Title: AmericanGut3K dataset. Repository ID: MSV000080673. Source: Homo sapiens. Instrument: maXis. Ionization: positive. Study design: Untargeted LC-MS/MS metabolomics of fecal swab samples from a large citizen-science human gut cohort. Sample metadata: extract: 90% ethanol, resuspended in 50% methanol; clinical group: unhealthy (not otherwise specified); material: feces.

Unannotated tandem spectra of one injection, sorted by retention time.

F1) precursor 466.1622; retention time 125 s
117.0594 <9> 145.1591 <10> 216.1104 <9> 217.8790 <9> 305.1508 <12> 379.1943 <9> 400.1605 <9> 425.0440 <8> 427.1243 <10> 430.0446 <10>
448.1146 <10> 463.2307 <24> 464.2273 <14> 466.1611 <100>

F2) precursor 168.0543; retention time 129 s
84.9582 <16> 86.9531 <7> 126.0447 <7> 134.0941 <6> 140.1073 <6> 143.9986 <19> 148.0574 <7> 151.0971 <26> 155.0493 <14> 168.0539 <100>

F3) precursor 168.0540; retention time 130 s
79.0542 <25> 88.0236 <8> 95.0883 <8> 97.0248 <9> 124.0497 <7> 125.0617 <8> 125.9826 <7> 126.0443 <9> 139.0506 <19> 145.0556 <7>
148.0555 <14> 151.0302 <8> 151.0930 <13> 168.0543 <100>

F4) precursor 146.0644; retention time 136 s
88.0226 <55> 112.1101 <51> 118.0671 <79> 123.0236 <72> 126.0430 <83> 128.0477 <70> 131.0378 <100> 131.9727 <72> 134.0416 <83> 143.0041 <62>

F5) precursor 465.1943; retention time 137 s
123.0790 <4> 158.1181 <5> 177.1176 <5> 207.0752 <5> 215.1392 <6> 310.1719 <4> 346.3611 <7> 371.2222 <6> 388.2562 <13> 407.3557 <5>
447.1905 <9> 449.1894 <6> 449.2659 <6> 465.1934 <100>

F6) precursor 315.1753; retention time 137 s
107.0474 <15> 123.1174 <8> 145.0672 <11> 158.1160 <100> 159.1161 <7> 165.0681 <7> 177.0922 <9> 192.1018 <9> 193.1075 <8> 209.0980 <16>
227.1725 <9> 269.1167 <31> 271.1308 <29> 315.1776 <89>

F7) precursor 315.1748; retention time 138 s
84.0807 <20> 102.0889 <45> 107.0485 <49> 123.1144 <21> 158.1195 <40> 175.0737 <26> 192.1065 <17> 193.1091 <24> 209.0932 <37> 269.1156 <100>
270.1192 <26> 271.1347 <47> 283.1590 <17> 313.1649 <22>

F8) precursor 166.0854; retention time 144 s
120.0786 <100> 121.0862 <4> 131.0470 <7> 142.0332 <12> 148.1143 <6> 149.0572 <9> 166.0857 <41>

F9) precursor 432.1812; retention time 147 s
126.0922 <9> 136.0743 <16> 150.0531 <7> 164.0695 <74> 165.0740 <10> 177.1079 <12> 182.0817 <67> 201.0874 <16> 289.0804 <8> 289.1566 <19>
307.1644 <100> 308.1706 <7> 309.1677 <9> 397.2407 <7>

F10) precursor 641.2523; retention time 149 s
89.0570 <6> 133.0850 <22> 156.0093 <14> 177.1114 <8> 271.0305 <9> 371.2273 <100> 372.2285 <22>

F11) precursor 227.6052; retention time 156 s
124.9918 <5> 141.0522 <6> 145.0163 <6> 149.0655 <5> 161.0650 <51> 163.0279 <20> 174.0736 <9> 177.0445 <10> 183.0769 <30> 189.0380 <7>
205.0918 <100> 206.0949 <8> 207.0522 <26> 226.1035 <6>

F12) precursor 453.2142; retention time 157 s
393.2084 <13> 451.2151 <100> 453.2133 <12>
